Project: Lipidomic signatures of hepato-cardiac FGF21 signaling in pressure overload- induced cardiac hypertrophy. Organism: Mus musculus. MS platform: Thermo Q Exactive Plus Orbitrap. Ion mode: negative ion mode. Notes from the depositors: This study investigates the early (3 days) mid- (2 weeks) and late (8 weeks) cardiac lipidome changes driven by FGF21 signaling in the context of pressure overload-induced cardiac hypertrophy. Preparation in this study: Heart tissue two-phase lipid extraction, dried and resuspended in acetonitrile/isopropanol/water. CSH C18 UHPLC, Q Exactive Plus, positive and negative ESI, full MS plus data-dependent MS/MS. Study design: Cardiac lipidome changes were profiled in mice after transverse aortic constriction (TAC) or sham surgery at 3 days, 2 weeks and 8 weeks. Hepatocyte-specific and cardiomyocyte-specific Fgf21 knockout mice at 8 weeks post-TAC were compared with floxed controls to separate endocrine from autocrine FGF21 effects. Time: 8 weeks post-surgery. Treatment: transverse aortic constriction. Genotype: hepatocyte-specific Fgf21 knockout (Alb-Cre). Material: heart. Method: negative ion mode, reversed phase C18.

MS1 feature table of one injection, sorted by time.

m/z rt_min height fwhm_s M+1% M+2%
234.9290 7.85 1.3e5 19 - -
762.5363 7.85 1.2e5 10 - -
305.0231 7.85 9.4e4 31 - -
229.0088 7.85 8.7e4 40 - -
349.0129 7.85 8.3e4 15 - -
647.0525 7.85 6.1e4 31 - -
587.0150 7.85 6.0e4 9 - -
200.9392 7.86 2.9e5 49 - -
896.4600 7.86 1.1e5 8 - -
200.9971 7.86 9.8e4 54 - -
162.8872 7.86 9.6e4 30 - -
465.0179 7.86 7.0e4 57 - -
156.0653 7.86 6.6e4 34 - -
848.4544 7.88 2.2e5 8 46 -
897.4578 7.88 1.6e5 11 69 -
864.4503 7.88 9.8e4 6 - -
273.0168 7.88 8.1e4 67 - -
545.0427 7.88 6.7e4 16 - -
397.0310 7.88 6.6e4 35 - -
597.0184 7.88 6.5e4 29 - -
607.0226 7.88 6.5e4 6 - -
481.0126 7.88 6.5e4 13 - -
597.0549 7.88 5.9e4 7 - -
766.5397 7.89 2.7e5 8 55 -
451.0025 7.89 5.9e4 30 - -
449.0069 7.90 5.9e4 3 - -
836.5817 7.91 1.4e5 14 - -
186.9978 7.91 1.1e5 34 - -
197.0022 7.91 9.7e4 8 - -
928.4922 7.91 9.6e4 10 - -
369.0361 7.91 7.8e4 14 - -
177.8878 7.91 7.5e4 13 - -
319.0023 7.91 6.7e4 55 - -
395.0152 7.91 6.1e4 10 - -
281.0055 7.91 5.9e4 7 - -
206.9416 7.92 2.9e5 56 - -
289.0115 7.92 9.6e4 19 - -
214.9930 7.92 8.4e4 36 - -
417.0173 7.92 6.8e4 25 - -
474.2863 7.92 6.6e4 23 - -
1482.0905 7.92 6.5e4 8 91 -
169.0070 7.92 6.5e4 25 - -
220.9836 7.92 6.4e4 30 - -
234.9995 7.92 6.3e4 35 - -
308.9979 7.92 6.2e4 22 - -
332.9984 7.92 6.1e4 13 - -
589.0315 7.92 6.1e4 29 - -
190.0864 7.93 6.9e4 3 - -
248.9990 7.93 5.7e4 16 - -
833.7591 7.94 3.5e5 11 - -
255.2329 7.95 7.6e4 11 - -
782.5735 7.95 7.6e4 12 - -
718.5405 7.97 2.4e5 10 34 -
927.4908 7.97 1.6e5 12 - -
832.7525 7.97 1.0e5 11 - -
926.4929 7.97 9.5e4 9 - -
193.9257 7.97 8.1e4 36 - -
802.5618 7.97 8.0e4 16 - -
768.5323 7.97 6.8e4 12 - -
643.0406 7.97 5.7e4 68 - -
795.5515 7.98 1.3e5 22 50 -
861.5935 7.99 7.4e4 29 - -
837.5854 7.99 7.2e4 13 - -
846.5484 7.99 7.2e4 11 51 -
207.0043 7.99 5.9e4 35 - -
814.5982 8.00 1.6e5 10 58 -
892.5386 8.00 1.4e5 10 52 -
297.1465 8.00 5.8e4 13 - -
413.0259 8.00 5.7e4 7 - -
265.0106 8.02 6.6e4 24 - -
850.5975 8.02 5.9e4 11 - -
859.5883 8.03 3.8e5 26 - -
839.6193 8.03 1.2e5 29 60 -
219.1133 8.03 9.3e4 29 - -
212.9973 8.03 7.6e4 9 - -
230.9880 8.03 6.9e4 5 - -
583.0399 8.03 6.0e4 32 - -
186.1125 8.04 1.4e5 33 - -
342.8555 8.04 1.2e5 15 - -
180.9883 8.04 1.0e5 56 - -
341.8577 8.04 8.9e4 22 - -
303.0072 8.04 5.7e4 15 - -
163.9123 8.04 5.7e4 20 - -
231.0046 8.05 7.1e4 33 - -
812.5821 8.07 6.6e4 11 - -
742.6326 8.08 8.7e4 25 - -
283.0011 8.08 8.2e4 29 - -
301.0118 8.08 7.0e4 50 - -
159.0551 8.08 6.2e4 31 - -
160.9726 8.08 6.1e4 33 - -
513.0187 8.08 6.1e4 18 - -
194.9878 8.08 5.8e4 30 - -
661.0682 8.08 5.7e4 16 - -
161.8928 8.09 3.6e5 26 - -
192.9884 8.09 1.0e5 30 - -
212.9971 8.09 6.8e4 4 - -
843.5933 8.10 1.5e5 30 - -
323.0137 8.10 1.1e5 68 - -
218.9879 8.10 1.0e5 47 - -
839.5642 8.10 9.7e4 17 41 -
162.9975 8.10 7.8e4 33 - -
487.0206 8.10 6.5e4 68 - -
315.0276 8.10 6.1e4 19 - -
391.0023 8.10 5.8e4 24 - -
401.0421 8.10 5.7e4 9 - -
863.5660 8.12 9.9e4 17 - -
166.0861 8.13 5.9e4 27 - -
164.9957 8.13 5.7e4 20 - -
351.0090 8.14 9.0e4 36 - -
331.0028 8.15 6.7e4 7 - -
821.5667 8.16 2.9e5 13 46 -
953.5067 8.16 2.8e5 14 - -
838.5612 8.16 2.0e5 16 - -
850.5614 8.16 1.8e5 24 63 -
847.4424 8.16 1.1e5 9 51 -
798.4400 8.16 9.6e4 7 - -
1458.0910 8.16 9.4e4 7 87 46
161.8882 8.16 8.6e4 52 - -
866.5927 8.16 8.4e4 12 - -
212.9972 8.16 8.4e4 8 - -
955.5090 8.16 7.6e4 14 - -
834.5664 8.16 7.0e4 13 - -
353.0246 8.16 6.6e4 21 - -
154.9913 8.16 6.6e4 32 - -
561.0183 8.16 6.5e4 4 - -
455.0145 8.16 6.2e4 24 - -
164.8943 8.18 3.6e5 12 - -
952.5077 8.18 1.9e5 13 - -
675.0470 8.18 7.2e4 20 - -
251.1400 8.18 6.8e4 32 - -
221.1289 8.19 1.1e5 33 - -
340.8599 8.19 7.3e4 20 - -
447.0277 8.19 7.2e4 20 - -
826.5613 8.19 6.3e4 29 - -
172.0967 8.20 3.5e5 19 - -
872.5647 8.20 1.7e5 12 45 -
281.2487 8.20 7.0e4 12 - -
166.8900 8.20 6.4e4 15 - -
423.0082 8.20 6.1e4 34 - -
918.5546 8.21 2.8e5 12 58 -
803.6205 8.21 2.7e5 11 - -
625.0499 8.21 7.9e4 26 - -
403.0216 8.21 6.2e4 23 - -
744.5567 8.22 3.7e5 14 51 13
818.5709 8.22 2.9e5 9 57 -
728.5244 8.22 2.7e5 9 51 -
188.9970 8.22 8.9e4 30 - -
415.0215 8.22 7.6e4 107 - -
307.0020 8.22 7.0e4 36 - -
429.0369 8.22 6.8e4 31 - -
828.6327 8.22 6.4e4 9 - -
954.5077 8.24 1.7e5 13 - -
373.0111 8.24 8.8e4 33 - -
437.0236 8.24 7.1e4 34 - -
551.0334 8.24 7.0e4 34 - -
230.9876 8.24 5.7e4 7 - -
860.5911 8.25 2.1e5 26 - -
161.8882 8.25 8.1e4 5 - -
235.9305 8.25 7.9e4 6 - -
368.9995 8.25 7.6e4 33 - -
838.5966 8.25 7.3e4 9 - -
257.0049 8.25 6.5e4 33 - -
218.1292 8.25 6.2e4 27 - -
345.0176 8.25 6.0e4 5 - -
224.9978 8.25 5.8e4 23 - -
762.6008 8.26 2.2e5 29 45 -
827.6293 8.26 1.2e5 8 - -
279.1715 8.26 9.8e4 6 - -
204.9885 8.26 8.6e4 122 - -
337.0297 8.26 8.3e4 29 - -
909.4592 8.26 7.4e4 7 63 -
289.0115 8.26 6.3e4 8 - -
844.5960 8.28 9.8e4 27 - -
311.1637 8.28 9.7e4 25 - -
259.0009 8.28 9.5e4 26 - -
387.0270 8.28 8.4e4 63 - -
178.8565 8.28 8.2e4 14 - -
222.9993 8.28 7.3e4 35 - -
661.0317 8.28 7.2e4 29 - -
477.0180 8.28 7.1e4 31 - -
421.0122 8.28 6.4e4 28 - -
269.0019 8.28 5.8e4 7 - -
271.0208 8.28 5.8e4 7 - -
599.5010 8.29 2.3e5 6 53 -
333.0183 8.29 7.2e4 8 - -
641.0445 8.29 5.7e4 18 - -
453.0185 8.30 6.0e4 12 - -
860.4551 8.32 1.6e5 8 43 -
206.8499 8.32 1.4e5 9 - -
176.8579 8.32 9.4e4 7 - -
497.0245 8.32 8.2e4 17 - -
176.9969 8.32 7.6e4 27 - -
244.8228 8.32 7.3e4 7 - -
936.4099 8.32 7.1e4 4 - -
521.0442 8.32 5.8e4 11 - -
321.0179 8.32 5.7e4 26 - -
180.8584 8.33 3.6e5 12 - -
178.8575 8.33 2.4e5 11 - -
210.8477 8.33 1.2e5 6 - -
240.8249 8.33 7.2e4 6 - -
495.0286 8.33 6.2e4 32 - -
171.0062 8.33 6.1e4 6 - -
209.8489 8.35 1.1e5 12 - -
431.0163 8.35 1.1e5 6 - -
968.5694 8.35 1.0e5 4 - -
243.8239 8.35 7.8e4 10 - -
367.0038 8.35 7.6e4 13 - -
214.8507 8.35 7.5e4 9 - -
381.0196 8.35 7.4e4 18 - -
501.0363 8.35 7.4e4 14 - -
425.0257 8.35 6.9e4 6 - -
413.0258 8.35 6.5e4 9 - -
539.0351 8.35 6.4e4 6 - -
248.8256 8.35 6.0e4 7 - -
477.0379 8.35 5.9e4 10 - -
871.5826 8.36 1.6e5 4 - -
527.0347 8.36 7.9e4 7 - -
219.0044 8.36 7.0e4 36 - -
161.9123 8.36 6.0e4 5 - -
824.4550 8.36 5.7e4 4 - -
177.8587 8.37 2.3e5 15 - -
179.8590 8.37 1.9e5 5 - -
746.6155 8.37 1.9e5 46 - -
844.5641 8.37 1.2e5 4 - -
941.4720 8.37 1.0e5 4 - -
389.0061 8.37 9.0e4 18 - -
211.8491 8.37 9.0e4 9 - -
212.9973 8.37 8.9e4 9 - -
563.0160 8.37 7.2e4 8 - -
230.9881 8.38 1.0e5 4 - -
152.9955 8.38 9.1e4 12 - -
267.0097 8.38 7.5e4 8 - -
317.0066 8.38 7.4e4 8 - -
214.8457 8.38 7.0e4 8 - -
300.9916 8.38 6.8e4 5 - -
789.8050 8.38 6.6e4 4 - -
268.9856 8.38 6.1e4 26 - -
150.8882 8.39 6.2e4 9 - -
180.9907 8.39 6.2e4 17 - -
211.8461 8.39 6.0e4 4 - -
401.0059 8.40 1.1e5 9 - -
208.8482 8.40 9.7e4 8 - -
449.0065 8.40 9.4e4 6 - -
872.5861 8.40 7.2e4 5 - -
297.1464 8.40 5.7e4 21 - -
725.5321 8.41 3.5e5 15 - -
794.5706 8.41 3.1e5 10 - -
795.5729 8.41 2.9e5 5 - -
180.8547 8.41 8.9e4 8 - -
371.0149 8.41 8.5e4 7 - -
582.5297 8.41 8.0e4 4 - -
309.1743 8.41 7.4e4 7 - -
298.1564 8.41 7.4e4 40 - -
353.0246 8.41 6.4e4 10 - -
331.0225 8.42 5.9e4 13 - -
858.6036 8.43 2.8e5 12 - -
889.4745 8.43 2.4e5 14 - -
299.0160 8.43 1.3e5 11 - -
529.0307 8.43 8.3e4 59 - -
859.5313 8.44 1.0e5 19 - -
283.2641 8.45 1.7e5 10 - -
938.4704 8.47 2.9e5 11 - -
327.2331 8.47 1.8e5 7 - -
349.0130 8.47 1.1e5 15 - -
789.8108 8.49 1.8e5 8 - -
161.9123 8.49 6.9e4 14 - -
772.5297 8.50 7.4e4 7 - -
178.8573 8.51 1.7e5 3 - -
908.4659 8.51 1.3e5 12 - -
858.5274 8.53 2.2e5 18 - -
207.8777 8.54 8.2e4 11 - -
641.0449 8.54 7.1e4 18 - -
212.8486 8.55 2.0e5 7 - -
182.8555 8.55 1.4e5 19 - -
730.6183 8.55 1.3e5 4 - -
726.6453 8.55 1.3e5 9 - -
214.8507 8.55 1.1e5 9 - -
206.8499 8.55 1.0e5 8 - -
916.4819 8.55 8.5e4 3 - -
353.0245 8.55 8.5e4 6 - -
174.8597 8.57 2.8e5 6 - -
182.8604 8.57 1.3e5 20 - -
179.8559 8.57 9.3e4 8 - -
801.6130 8.58 1.4e5 12 - -
700.5298 8.58 1.4e5 6 - -
209.8490 8.58 1.3e5 7 - -
184.8577 8.58 8.5e4 7 - -
433.0120 8.58 8.2e4 35 - -
171.0189 8.58 6.3e4 56 - -
309.1747 8.58 5.9e4 15 - -
897.5983 8.59 6.9e4 9 - -
968.5701 8.59 6.5e4 9 - -
169.0071 8.59 5.7e4 29 - -
1002.5234 8.59 5.7e4 5 - -
736.5298 8.61 1.4e5 8 - -
209.0037 8.61 6.7e4 8 - -
593.0437 8.61 6.2e4 59 - -
774.5453 8.63 1.6e5 10 - -
1003.5227 8.63 7.4e4 11 71 -
1029.5393 8.63 7.2e4 7 - -
690.5087 8.64 3.1e5 8 44 -
763.6043 8.64 1.1e5 21 - -
242.8233 8.64 9.4e4 11 - -
230.9873 8.64 6.5e4 20 - -
814.5983 8.64 6.2e4 12 - -
709.6474 8.64 5.9e4 9 - -
258.9008 8.65 6.7e4 7 - -
228.9053 8.65 5.7e4 12 - -
242.9057 8.66 2.2e5 8 - -
243.8240 8.66 1.6e5 10 - -
248.8258 8.66 1.0e5 12 - -
850.5615 8.66 9.9e4 26 48 -
201.8581 8.66 9.2e4 16 - -
819.5760 8.66 8.8e4 6 - -
337.0297 8.66 8.6e4 46 - -
333.8567 8.66 8.6e4 9 - -
245.8242 8.66 8.2e4 10 - -
330.8577 8.66 7.4e4 7 - -
369.0363 8.66 7.3e4 36 - -
737.5330 8.66 6.9e4 6 - -
453.0181 8.66 6.4e4 9 - -
633.0376 8.66 6.0e4 25 - -
563.0335 8.66 6.0e4 6 - -
320.9982 8.66 5.9e4 8 - -
293.1794 8.66 5.8e4 9 - -
623.0346 8.66 5.7e4 21 - -
608.5267 8.68 2.9e5 8 47 -
246.8237 8.68 2.4e5 10 - -
199.8502 8.68 1.5e5 7 - -
244.8228 8.68 1.4e5 11 - -
240.8250 8.68 1.4e5 10 - -
336.8562 8.68 1.2e5 11 - -
279.1716 8.68 9.7e4 14 - -
233.9303 8.68 9.2e4 24 - -
334.8555 8.68 8.4e4 9 - -
245.0042 8.68 8.0e4 56 - -
763.5491 8.68 7.8e4 8 - -
244.8970 8.68 7.0e4 3 - -
625.5169 8.68 6.2e4 6 - -
245.8947 8.68 5.9e4 6 - -
338.8579 8.68 5.8e4 11 - -
239.0142 8.68 5.7e4 11 - -
243.8992 8.69 1.4e5 6 - -
395.0152 8.72 6.5e4 22 - -
163.8885 8.72 6.0e4 18 - -
777.6138 8.73 2.7e5 8 42 -
762.5454 8.73 1.5e5 9 - -
161.8883 8.73 8.9e4 26 - -
253.1194 8.73 5.8e4 45 - -
742.6323 8.75 9.6e4 22 - -
726.5458 8.75 6.5e4 8 - -
202.9389 8.76 3.6e5 24 - -
200.9392 8.76 2.0e5 24 - -
405.0173 8.76 1.0e5 16 - -
158.8919 8.77 3.6e5 27 - -
838.5972 8.77 1.1e5 12 - -
978.5236 8.78 1.8e5 13 - -
792.5768 8.78 1.1e5 12 46 -
332.9985 8.78 6.3e4 45 - -
207.0043 8.78 6.1e4 83 - -
198.9409 8.80 3.3e5 24 - -
979.5228 8.80 2.6e5 13 54 25
820.5644 8.80 1.4e5 12 54 34
865.6070 8.80 6.9e4 8 - -
267.0064 8.80 5.8e4 29 - -
203.9402 8.81 2.4e5 24 - -
944.5700 8.81 1.9e5 13 68 25
180.9724 8.81 1.1e5 15 - -
341.8579 8.81 1.1e5 15 - -
226.9943 8.81 7.7e4 52 - -
340.8600 8.81 6.2e4 13 - -
385.0313 8.81 6.1e4 47 - -
545.0254 8.81 6.1e4 21 - -
201.9400 8.82 3.6e5 24 - -
770.5725 8.82 2.5e5 10 51 -
847.5829 8.82 2.5e5 14 42 15
206.9417 8.82 2.1e5 24 - -
342.8557 8.82 1.4e5 20 - -
778.5411 8.82 1.2e5 10 62 -
163.9123 8.82 7.4e4 14 - -
235.9306 8.82 6.7e4 22 - -
389.0060 8.82 5.8e4 14 - -
298.9962 8.82 5.8e4 15 - -
223.0193 8.82 5.8e4 18 - -
598.5174 8.82 5.7e4 11 - -
898.5809 8.83 1.1e5 12 55 -
172.8886 8.83 7.6e4 28 - -
230.9312 8.83 7.4e4 25 - -
206.9720 8.83 7.1e4 22 - -
205.0086 8.83 6.1e4 54 - -
308.9980 8.83 6.1e4 34 - -
289.0118 8.83 6.0e4 58 - -
301.0119 8.83 6.0e4 24 - -
235.1085 8.83 5.9e4 76 - -
164.8943 8.85 3.6e5 30 - -
212.9974 8.85 8.7e4 48 - -
162.8873 8.85 8.1e4 23 - -
175.8877 8.85 8.1e4 28 - -
178.9767 8.85 5.7e4 14 - -
164.8879 8.86 1.1e5 25 - -
